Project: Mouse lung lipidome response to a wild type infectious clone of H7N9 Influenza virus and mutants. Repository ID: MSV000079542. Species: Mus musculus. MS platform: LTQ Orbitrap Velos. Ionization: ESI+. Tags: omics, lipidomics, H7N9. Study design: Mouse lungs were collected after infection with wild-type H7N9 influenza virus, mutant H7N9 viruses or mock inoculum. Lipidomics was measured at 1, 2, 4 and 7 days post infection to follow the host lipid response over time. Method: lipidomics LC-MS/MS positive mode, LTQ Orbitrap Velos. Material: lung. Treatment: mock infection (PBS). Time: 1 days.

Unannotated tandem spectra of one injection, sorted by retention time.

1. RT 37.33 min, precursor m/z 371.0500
129.039 (10) | 146.973 (8) | 161.089 (2) |
194.973 (25) | 203.025 (2) | 241.117 (10) |
259.161 (30) | 268.313 (3) | 269.017 (3) |
286.955 (3) | 294.969 (10) | 311.146 (10) |
314.235 (5) | 325.203 (4) | 326.241 (3) |
328.992 (100) | 329.664 (5) | 353.036 (26) |
355.124 (31)

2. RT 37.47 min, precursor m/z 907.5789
203.052 (2) | 265.007 (4) | 283.018 (100) |
339.288 (7) | 625.515 (11) | 647.496 (14)

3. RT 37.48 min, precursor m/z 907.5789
283.018 (20) | 602.675 (4) | 625.574 (10) |
647.593 (100) | 648.773 (3) | 665.677 (3)

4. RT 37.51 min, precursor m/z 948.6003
279.224 (10) | 362.935 (11) | 366.102 (11) |
479.471 (12) | 602.706 (12) | 650.561 (13) |
661.596 (12) | 669.738 (11) | 694.415 (14) |
730.280 (13) | 805.810 (15) | 817.588 (11) |
832.681 (25) | 866.542 (16) | 870.881 (10) |
872.558 (100) | 875.703 (11) | 888.659 (31) |
890.718 (36) | 901.716 (12) | 930.873 (79) |
931.926 (20)

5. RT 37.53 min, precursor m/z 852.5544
494.410 (9) | 537.581 (10) | 549.639 (10) |
565.575 (13) | 608.486 (10) | 649.676 (9) |
667.575 (100) | 680.646 (9) | 711.477 (19) |
731.599 (13) | 736.664 (9) | 753.253 (10) |
754.649 (11) | 765.536 (37) | 767.522 (82) |
792.549 (45) | 793.635 (23) | 794.675 (64) |
808.749 (9) | 816.437 (9) | 834.604 (54) |
835.558 (24)

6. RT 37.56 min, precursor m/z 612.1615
149.045 (3) | 221.083 (6) | 223.063 (48) |
225.042 (12) | 239.094 (2) | 266.997 (3) |
281.050 (54) | 285.009 (13) | 286.016 (2) |
287.006 (3) | 297.080 (9) | 299.060 (68) |
355.068 (100) | 356.069 (8) | 357.067 (21) |
396.986 (2) | 402.980 (3) | 417.036 (2)

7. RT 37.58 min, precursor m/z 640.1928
281.005 (100) | 283.254 (8) | 297.035 (89) |
297.685 (6) | 299.056 (29) | 313.301 (7) |
341.348 (9) | 355.154 (41) | 371.134 (19) |
373.075 (14) | 455.435 (16) | 576.647 (8) |
577.592 (17) | 580.309 (14) | 582.404 (6) |
583.348 (18) | 593.453 (6) | 594.907 (75) |
595.645 (9) | 621.671 (17) | 622.542 (25) |
623.668 (8)

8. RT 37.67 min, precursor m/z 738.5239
313.297 (22) | 375.315 (18) | 450.461 (17) |
549.716 (34) | 553.665 (63) | 566.578 (60) |
577.472 (18) | 597.593 (100) | 602.738 (39) |
607.519 (16) | 615.675 (16) | 640.602 (20) |
641.415 (16) | 650.624 (16) | 657.578 (29) |
675.700 (60) | 680.504 (41) | 693.698 (48) |
695.070 (16) | 703.575 (27) | 720.479 (74) |
721.568 (66)

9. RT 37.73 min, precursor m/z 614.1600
184.182 (4) | 223.062 (64) | 224.063 (13) |
225.058 (33) | 227.039 (13) | 281.050 (48) |
281.215 (4) | 282.050 (25) | 283.047 (37) |
285.008 (16) | 286.008 (6) | 286.358 (5) |
287.005 (13) | 299.060 (68) | 300.062 (26) |
301.058 (64) | 355.069 (66) | 356.069 (29) |
357.066 (100) | 359.062 (4) | 401.771 (4) |
530.763 (4)

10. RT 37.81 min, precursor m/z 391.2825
71.105 (11) | 113.091 (31) | 148.961 (91) |
166.990 (24) | 260.997 (23) | 278.247 (4) |
279.142 (100) | 289.166 (2) | 373.321 (7)

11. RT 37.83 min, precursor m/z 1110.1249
329.099 (41) | 448.397 (41) | 485.226 (67) |
585.236 (58) | 603.358 (44) | 815.443 (51) |
826.359 (47) | 831.526 (86) | 854.441 (100) |
861.534 (63) | 896.805 (46) | 906.002 (46) |
916.555 (43) | 924.683 (45) | 928.654 (89) |
947.668 (82) | 970.607 (61) | 1021.576 (66) |
1025.616 (92) | 1034.660 (71) | 1050.762 (93) |
1081.225 (52)

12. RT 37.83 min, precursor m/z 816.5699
95.085 (3) | 109.101 (2) | 119.085 (2) |
184.072 (48) | 185.076 (3) | 198.973 (100) |
199.977 (5) | 203.178 (5) | 216.984 (7) |
239.235 (3) | 301.209 (2) | 313.272 (32) |
349.210 (5) | 361.272 (2) | 489.257 (2) |
511.236 (2) | 537.256 (6) | 538.256 (2) |
559.238 (6) | 560.240 (2) | 599.500 (33) |
741.437 (2)

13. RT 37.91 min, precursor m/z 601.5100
203.067 (4) | 204.213 (4) | 263.260 (3) |
265.174 (6) | 269.148 (5) | 270.264 (7) |
271.135 (4) | 313.223 (60) | 314.249 (100) |
315.242 (52) | 319.248 (6) | 345.274 (2) |
368.337 (2) | 527.587 (2) | 583.458 (5) |
584.551 (3) | 601.510 (13)

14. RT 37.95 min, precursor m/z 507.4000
225.048 (11) | 253.089 (10) | 290.113 (5) |
301.340 (4) | 307.335 (4) | 308.270 (6) |
337.212 (4) | 349.292 (8) | 409.181 (5) |
419.227 (13) | 447.423 (20) | 448.423 (22) |
449.472 (9) | 461.416 (8) | 462.432 (96) |
463.392 (4) | 477.279 (6) | 488.477 (6) |
489.457 (100) | 490.383 (13) | 491.067 (5) |
507.399 (26)

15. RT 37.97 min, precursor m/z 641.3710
194.962 (100) | 195.985 (36) | 281.194 (16) |
283.184 (18) | 355.164 (21) | 371.109 (12) |
375.304 (9) | 385.260 (9) | 445.131 (15) |
457.497 (8) | 510.581 (11) | 561.573 (12) |
579.432 (21) | 582.662 (10) | 593.307 (42) |
596.403 (16) | 597.393 (19) | 606.549 (8) |
611.630 (10) | 623.642 (26) | 624.568 (39) |
625.466 (34)

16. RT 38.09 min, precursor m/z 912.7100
358.321 (16) | 509.580 (15) | 608.361 (13) |
649.565 (100) | 651.640 (16) | 652.656 (52) |
653.649 (15) | 655.597 (16) | 727.684 (27) |
747.517 (21) | 766.667 (25) | 782.696 (26) |
792.595 (21) | 825.667 (47) | 826.666 (22) |
849.442 (19) | 854.759 (17) | 866.460 (20) |
870.599 (18) | 877.709 (16) | 894.695 (69) |
895.741 (28)

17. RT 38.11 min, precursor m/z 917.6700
469.355 (61) | 470.329 (100) | 471.348 (58) |
899.809 (3)

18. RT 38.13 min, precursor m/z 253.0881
123.063 (7) | 125.100 (2) | 129.077 (3) |
135.139 (3) | 139.152 (3) | 151.024 (5) |
161.094 (3) | 168.965 (6) | 175.094 (6) |
177.113 (8) | 181.149 (4) | 189.077 (3) |
192.986 (14) | 194.113 (2) | 194.971 (68) |
197.113 (11) | 207.194 (19) | 210.958 (100) |
217.242 (19) | 225.218 (8) | 235.109 (100) |
235.927 (8)

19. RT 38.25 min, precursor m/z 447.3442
99.114 (19) | 141.031 (85) | 148.917 (5) |
289.059 (100) | 289.720 (2) | 307.118 (52)

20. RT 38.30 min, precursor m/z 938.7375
485.289 (9) | 497.925 (13) | 551.319 (9) |
696.579 (27) | 701.574 (31) | 702.490 (100) |
719.726 (11) | 720.585 (19) | 791.599 (10) |
792.669 (53) | 793.638 (24) | 817.838 (8) |
851.716 (24) | 853.875 (9) | 856.543 (10) |
880.798 (14) | 882.615 (8) | 902.834 (19) |
906.697 (10) | 920.671 (97) | 921.643 (30) |
938.739 (45)

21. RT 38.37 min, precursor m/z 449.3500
85.117 (34) | 100.095 (12) | 141.005 (93) |
142.061 (84) | 143.140 (21) | 148.922 (4) |
150.019 (3) | 289.078 (48) | 290.089 (100) |
291.114 (100) | 291.767 (3) | 307.228 (10) |
308.173 (35) | 309.161 (49) | 313.278 (11) |
389.195 (3) | 413.441 (2) | 431.414 (10)

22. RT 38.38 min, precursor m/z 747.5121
117.835 (4) | 123.140 (5) | 144.893 (4) |
160.155 (4) | 162.051 (4) | 184.072 (100) |
185.076 (15) | 259.295 (5) | 264.979 (5) |
280.118 (5) | 384.380 (5) | 440.908 (4) |
467.878 (4) | 467.915 (4) | 475.440 (4) |
631.456 (5) | 745.365 (5)

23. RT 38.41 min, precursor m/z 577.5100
121.130 (14) | 135.001 (15) | 149.086 (13) |
163.060 (19) | 164.077 (13) | 175.146 (14) |
177.201 (13) | 239.192 (47) | 240.189 (58) |
241.173 (16) | 245.171 (20) | 246.226 (22) |
263.202 (65) | 264.215 (78) | 265.193 (46) |
319.275 (49) | 320.252 (100) | 321.259 (56) |
502.559 (18) | 503.578 (39) | 521.525 (15) |
559.579 (16)

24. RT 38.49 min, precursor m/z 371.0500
129.023 (8) | 146.973 (6) | 195.001 (22) |
203.098 (3) | 241.094 (10) | 259.146 (32) |
294.968 (8) | 310.987 (12) | 313.119 (3) |
325.215 (4) | 326.250 (2) | 328.113 (2) |
329.007 (100) | 352.335 (4) | 353.106 (24) |
355.073 (15)

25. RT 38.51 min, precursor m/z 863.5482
208.057 (15) | 553.209 (13) | 576.702 (18) |
599.370 (13) | 600.583 (67) | 615.642 (13) |
656.845 (19) | 664.703 (21) | 678.697 (100) |
703.614 (13) | 771.706 (16) | 776.691 (35) |
789.534 (19) | 799.823 (13) | 802.594 (26) |
803.862 (21) | 804.873 (15) | 805.694 (21) |
825.614 (21) | 827.686 (25) | 845.727 (42) |
846.713 (28)

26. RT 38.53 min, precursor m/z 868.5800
387.300 (2) | 575.557 (24) | 616.774 (3) |
617.548 (6) | 623.571 (23) | 624.577 (100) |
625.580 (3) | 629.628 (4) | 632.503 (3) |
683.653 (18) | 781.588 (4) | 808.614 (5) |
823.656 (3) | 838.631 (14) | 850.662 (5)

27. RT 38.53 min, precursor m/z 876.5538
146.040 (3) | 163.134 (2) | 166.901 (2) |
171.113 (2) | 184.072 (14) | 198.973 (32) |
205.114 (2) | 216.986 (3) | 221.235 (3) |
293.944 (3) | 513.229 (3) | 541.900 (2) |
561.349 (3) | 575.504 (5) | 660.591 (3) |
670.090 (3) | 686.107 (3) | 789.437 (4) |
791.476 (100) | 816.471 (6)

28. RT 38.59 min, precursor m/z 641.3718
194.978 (100) | 409.374 (2) | 431.456 (2) |
456.399 (4) | 469.446 (3) | 567.392 (2) |
578.510 (4) | 581.449 (4) | 583.680 (3) |
585.469 (2) | 596.303 (4) | 622.935 (4) |
623.658 (12)

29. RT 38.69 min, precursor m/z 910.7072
283.018 (25) | 317.978 (19) | 359.229 (16) |
468.214 (15) | 493.513 (24) | 523.595 (17) |
527.672 (17) | 628.542 (24) | 629.366 (26) |
636.708 (19) | 638.824 (18) | 649.610 (17) |
668.534 (20) | 726.386 (20) | 769.570 (18) |
791.478 (100) | 792.660 (37) | 794.432 (17) |
816.479 (15) | 851.808 (30) | 892.636 (58) |
893.706 (27)

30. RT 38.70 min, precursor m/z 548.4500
100.112 (100) | 101.115 (37) | 115.852 (4) |
126.954 (4) | 159.065 (3) | 163.016 (4) |
167.139 (3) | 207.998 (6) | 217.241 (3) |
348.289 (6) | 445.125 (5) | 461.262 (8)

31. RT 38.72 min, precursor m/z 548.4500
163.080 (8) | 219.191 (11) | 237.166 (23) |
239.296 (13) | 270.223 (21) | 313.290 (10) |
348.199 (18) | 373.243 (9) | 443.337 (12) |
447.516 (11) | 448.369 (44) | 449.368 (100) |
461.225 (17) | 467.238 (12) | 485.387 (19) |
490.348 (10) | 503.420 (43) | 512.717 (11) |
513.409 (13) | 530.373 (80) | 531.311 (71) |
540.225 (8)

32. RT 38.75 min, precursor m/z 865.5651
527.270 (13) | 564.173 (13) | 577.617 (13) |
581.412 (13) | 584.178 (18) | 680.594 (100) |
681.426 (14) | 693.722 (16) | 723.828 (18) |
735.686 (13) | 753.280 (13) | 778.639 (37) |
791.596 (25) | 802.041 (20) | 805.637 (37) |
806.795 (46) | 807.679 (47) | 809.552 (18) |
817.577 (26) | 834.639 (13) | 847.698 (55) |
848.578 (18)

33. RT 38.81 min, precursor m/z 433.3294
85.111 (27) | 99.086 (10) | 127.048 (48) |
141.036 (54) | 148.945 (32) | 275.081 (100) |
289.092 (95) | 293.106 (22) | 307.148 (19) |
319.014 (2) | 320.873 (15) | 322.902 (16) |
370.324 (3) | 415.273 (8) | 416.341 (3)

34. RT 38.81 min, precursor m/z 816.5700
91.054 (3) | 95.085 (5) | 105.069 (3) |
109.101 (3) | 119.085 (4) | 124.999 (3) |
133.101 (3) | 184.072 (100) | 185.076 (7) |
198.973 (83) | 199.976 (3) | 203.178 (7) |
216.983 (6) | 239.236 (3) | 313.272 (44) |
349.210 (4) | 361.270 (3) | 537.255 (5) |
538.263 (3) | 559.239 (4) | 599.500 (38) |
631.559 (2)

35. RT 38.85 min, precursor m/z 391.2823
113.102 (31) | 148.970 (93) | 166.979 (20) |
261.131 (21) | 279.112 (100) | 279.905 (3) |
373.429 (7)

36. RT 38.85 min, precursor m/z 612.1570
149.044 (58) | 151.040 (10) | 167.054 (11) |
221.083 (53) | 222.084 (17) | 223.063 (36) |
225.042 (42) | 239.093 (22) | 281.050 (68) |
282.050 (13) | 283.047 (27) | 285.008 (91) |
286.009 (36) | 287.005 (73) | 299.060 (93) |
301.057 (22) | 346.973 (15) | 355.068 (100) |
356.069 (29) | 357.066 (78) | 402.980 (28) |
420.989 (16)

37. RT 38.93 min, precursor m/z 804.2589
95.086 (6) | 149.045 (4) | 184.072 (100) |
185.077 (6) | 219.888 (3) | 222.012 (5) |
223.063 (6) | 228.939 (3) | 279.236 (3) |
281.050 (5) | 285.008 (6) | 299.059 (6) |
341.015 (6) | 341.304 (5) | 355.069 (25) |
359.029 (13) | 385.273 (6) | 386.271 (8) |
605.542 (4) | 619.521 (16) | 621.494 (4) |
777.577 (3)

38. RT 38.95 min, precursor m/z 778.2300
184.060 (7) | 281.082 (13) | 283.093 (6) |
299.127 (7) | 355.097 (8) | 357.064 (7) |
371.101 (12) | 372.115 (8) | 373.107 (9) |
429.085 (11) | 430.143 (7) | 431.132 (15) |
445.076 (7) | 446.235 (6) | 447.159 (13) |
503.160 (10) | 504.211 (11) | 505.159 (31) |
519.062 (5) | 521.131 (8) | 743.140 (100) |
760.667 (6)

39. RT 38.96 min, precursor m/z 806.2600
184.006 (21) | 281.044 (46) | 282.029 (22) |
283.009 (26) | 355.040 (36) | 357.081 (32) |
371.127 (40) | 372.071 (31) | 373.054 (44) |
429.083 (37) | 430.070 (26) | 431.081 (54) |
446.162 (21) | 447.130 (48) | 503.152 (39) |
504.149 (49) | 505.150 (100) | 521.144 (23) |
620.598 (28) | 621.602 (41) | 665.580 (31) |
743.270 (88)

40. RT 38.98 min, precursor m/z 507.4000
155.037 (19) | 156.073 (11) | 195.056 (6) |
224.913 (8) | 253.050 (8) | 289.333 (5) |
304.099 (6) | 308.085 (5) | 405.699 (5) |
444.429 (7) | 447.319 (15) | 448.438 (35) |
449.441 (10) | 461.471 (35) | 462.386 (100) |
471.320 (9) | 472.426 (5) | 477.362 (8) |
488.509 (10) | 489.428 (71) | 490.238 (11) |
491.203 (11)

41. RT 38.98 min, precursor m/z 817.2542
90.937 (4) | 110.032 (3) | 116.999 (4) |
141.169 (3) | 176.209 (3) | 183.933 (3) |
184.072 (100) | 185.077 (11) | 195.002 (9) |
198.974 (10) | 219.175 (5) | 283.905 (3) |
332.955 (3) | 354.802 (4) | 378.937 (3) |
447.333 (4) | 448.805 (4) | 520.280 (3) |
548.282 (3) | 601.516 (4) | 607.833 (3)

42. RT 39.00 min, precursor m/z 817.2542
183.990 (19) | 219.122 (7) | 576.374 (8) |
599.543 (21) | 600.570 (100) | 601.552 (77) |
623.765 (5) | 631.619 (5) | 632.573 (40) |
633.583 (84) | 645.545 (27) | 646.634 (9) |
677.654 (6) | 687.937 (6) | 688.755 (6) |
689.527 (4) | 702.224 (4) | 757.756 (5) |
759.532 (13) | 799.630 (12) | 800.596 (20) |
801.607 (4)

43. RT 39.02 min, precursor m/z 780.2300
184.086 (6) | 283.053 (7) | 356.070 (7) |
357.137 (6) | 371.188 (6) | 373.204 (14) |
374.172 (7) | 431.226 (12) | 432.169 (6) |
433.276 (9) | 447.268 (6) | 448.389 (6) |
449.192 (8) | 505.228 (23) | 506.216 (11) |
507.188 (25) | 521.240 (8) | 639.732 (8) |
721.775 (7) | 744.109 (7) | 745.223 (100) |
762.788 (15)

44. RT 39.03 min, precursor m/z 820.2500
184.079 (4) | 195.005 (10) | 221.954 (19) |
549.640 (2) | 575.590 (5) | 576.653 (11) |
599.613 (4) | 602.710 (5) | 603.593 (4) |
621.612 (10) | 625.610 (12) | 626.730 (6) |
634.650 (4) | 635.677 (8) | 647.564 (100) |
648.557 (41) | 665.592 (6) | 666.562 (3) |
719.475 (19) | 761.641 (3) | 801.566 (3) |
802.689 (5)

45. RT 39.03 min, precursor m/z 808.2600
168.904 (5) | 184.072 (100) | 185.076 (8) |
198.240 (5) | 214.947 (10) | 228.100 (5) |
237.075 (5) | 253.116 (5) | 259.961 (5) |
316.937 (4) | 316.948 (4) | 353.669 (6) |
447.340 (8) | 587.492 (4) | 699.678 (5)

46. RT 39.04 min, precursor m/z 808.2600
184.027 (14) | 281.005 (11) | 283.116 (16) |
357.147 (13) | 358.147 (12) | 373.135 (17) |
375.166 (13) | 431.128 (27) | 432.157 (12) |
447.221 (26) | 449.184 (14) | 504.174 (15) |
505.127 (39) | 506.177 (23) | 507.137 (40) |
623.664 (100) | 733.529 (12) | 744.325 (12) |
745.165 (49) | 751.412 (21) | 752.498 (19) |
789.614 (13)

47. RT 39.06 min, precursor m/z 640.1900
93.098 (4) | 100.112 (7) | 113.109 (5) |
114.106 (6) | 153.147 (5) | 167.129 (6) |
184.071 (8) | 223.062 (44) | 225.042 (11) |
260.267 (5) | 281.050 (50) | 283.260 (11) |
284.209 (5) | 285.008 (13) | 299.060 (68) |
302.359 (5) | 341.307 (10) | 343.910 (5) |
355.068 (100) | 408.024 (5) | 415.020 (5) |
529.448 (6)

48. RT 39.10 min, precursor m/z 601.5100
135.114 (7) | 147.100 (5) | 149.142 (6) |
161.108 (6) | 163.055 (12) | 175.076 (11) |
189.229 (6) | 239.134 (7) | 247.146 (9) |
263.192 (25) | 265.263 (32) | 270.120 (8) |
271.304 (10) | 313.222 (72) | 314.206 (100) |
315.228 (67) | 319.243 (21) | 321.334 (9) |
345.284 (33) | 509.530 (7) | 527.533 (18) |
583.504 (19)

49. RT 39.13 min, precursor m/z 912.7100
281.181 (13) | 286.999 (47) | 614.521 (14) |
651.575 (13) | 652.727 (32) | 655.475 (18) |
727.666 (44) | 728.629 (14) | 791.505 (22) |
792.607 (100) | 793.741 (45) | 833.745 (14) |
837.320 (15) | 852.714 (29) | 853.553 (13) |
865.799 (15) | 868.667 (18) | 876.747 (19) |
877.707 (31) | 880.630 (13) | 894.718 (95) |
895.478 (20)

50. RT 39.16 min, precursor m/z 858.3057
207.942 (8) | 282.989 (25) | 283.990 (5) |
575.589 (10) | 597.581 (20) | 598.483 (7) |
601.506 (5) | 615.612 (9) | 651.614 (20) |
671.762 (6) | 672.602 (10) | 673.563 (100) |
685.352 (7) | 728.627 (4) | 757.795 (4) |
770.667 (27) | 771.534 (65) | 798.734 (4) |
822.488 (11) | 826.640 (4) | 839.711 (9) |
840.649 (23)

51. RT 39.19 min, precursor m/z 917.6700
469.396 (41) | 470.398 (100) | 471.373 (48)

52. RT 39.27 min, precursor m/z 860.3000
207.956 (6) | 532.292 (5) | 565.453 (8) |
599.616 (5) | 600.662 (17) | 617.490 (6) |
652.694 (6) | 653.602 (8) | 657.635 (8) |
673.760 (11) | 674.517 (20) | 675.645 (100) |
687.021 (6) | 772.623 (35) | 773.542 (36) |
792.580 (5) | 800.698 (5) | 802.678 (7) |
824.565 (7) | 841.743 (8) | 842.572 (23) |
843.632 (14)

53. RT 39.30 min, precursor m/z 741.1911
184.155 (16) | 241.059 (11) | 295.283 (11) |
393.351 (12) | 405.362 (10) | 456.021 (11) |
474.229 (11) | 503.464 (14) | 547.305 (15) |
551.709 (11) | 569.437 (15) | 600.533 (34) |
642.524 (24) | 643.607 (75) | 659.377 (16) |
667.362 (14) | 681.443 (100) | 682.657 (31) |
697.634 (31) | 722.586 (66) | 723.504 (55) |
724.380 (17)

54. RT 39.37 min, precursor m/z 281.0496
265.019 (13) | 266.998 (2) | 281.050 (100)

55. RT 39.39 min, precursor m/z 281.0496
109.096 (4) | 111.137 (3) | 123.096 (7) |
135.125 (3) | 145.037 (3) | 153.092 (3) |
165.184 (4) | 185.152 (5) | 206.100 (3) |
207.193 (6) | 211.033 (3) | 221.137 (36) |
222.113 (3) | 223.111 (5) | 225.085 (3) |
235.202 (12) | 239.271 (9) | 245.244 (15) |
253.213 (5) | 262.317 (9) | 263.234 (100) |
264.248 (11)

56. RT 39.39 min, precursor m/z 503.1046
147.065 (6) | 149.044 (100) | 167.055 (25) |
221.083 (21) | 225.042 (2) | 239.094 (9) |
281.050 (66) | 299.060 (82) | 326.964 (11) |
341.016 (12) | 344.975 (48) | 359.027 (22) |
415.035 (40)

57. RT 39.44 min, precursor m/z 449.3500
86.100 (9) | 100.108 (9) | 141.072 (70) |
142.077 (38) | 143.048 (15) | 149.044 (4) |
150.035 (3) | 288.197 (5) | 289.171 (33) |
290.185 (88) | 291.137 (100) | 307.210 (2) |
308.254 (13) | 309.177 (17) | 431.351 (9) |
433.169 (3)

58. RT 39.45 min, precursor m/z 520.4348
155.072 (8) | 171.145 (7) | 184.018 (7) |
281.169 (14) | 282.069 (21) | 317.107 (7) |
372.345 (9) | 415.378 (7) | 429.000 (7) |
439.434 (11) | 447.382 (20) | 457.193 (17) |
460.336 (16) | 461.417 (9) | 462.561 (11) |
475.327 (81) | 478.366 (12) | 485.566 (16) |
501.495 (30) | 502.441 (100) | 503.336 (90) |
504.229 (54)

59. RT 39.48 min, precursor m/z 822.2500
120.966 (22) | 124.036 (4) | 184.072 (100) |
195.002 (11) | 195.997 (2) | 222.012 (37) |
223.015 (4) | 313.266 (3) | 382.312 (3) |
418.997 (3) | 452.222 (3) | 570.087 (3) |
604.514 (3) | 630.623 (3) | 631.972 (3) |
692.480 (3) | 740.174 (3) | 784.247 (3)

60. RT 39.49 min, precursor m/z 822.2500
184.037 (41) | 221.934 (83) | 222.997 (18) |
566.606 (13) | 575.626 (12) | 608.687 (11) |
622.649 (56) | 623.602 (11) | 627.795 (17) |
637.674 (53) | 648.675 (21) | 649.595 (87) |
650.568 (19) | 720.556 (50) | 721.675 (15) |
762.715 (44) | 763.719 (18) | 786.574 (13) |
789.641 (15) | 803.646 (23) | 804.575 (100) |
805.297 (12)

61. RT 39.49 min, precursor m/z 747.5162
98.093 (2) | 118.999 (2) | 184.072 (100) |
185.076 (11) | 227.258 (2) | 301.078 (4) |
433.233 (4) | 434.234 (4) | 435.238 (4) |
463.215 (9) | 465.233 (5) | 478.330 (3) |
480.742 (3) | 503.519 (2) | 649.488 (3) |
701.642 (2)

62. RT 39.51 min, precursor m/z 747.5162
184.068 (25) | 301.137 (10) | 362.234 (12) |
364.267 (13) | 365.231 (21) | 433.268 (9) |
434.260 (19) | 435.333 (15) | 463.363 (21) |
469.450 (13) | 561.528 (8) | 575.620 (51) |
606.622 (23) | 621.566 (27) | 649.578 (24) |
688.673 (10) | 691.683 (8) | 711.717 (9) |
728.869 (8) | 729.660 (49) | 730.604 (9) |
747.506 (100)

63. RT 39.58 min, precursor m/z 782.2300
184.025 (63) | 507.243 (16) | 509.207 (15) |
641.593 (100) | 697.822 (16) | 722.602 (15) |
723.626 (40) | 747.129 (71) | 763.607 (14) |
764.668 (28)
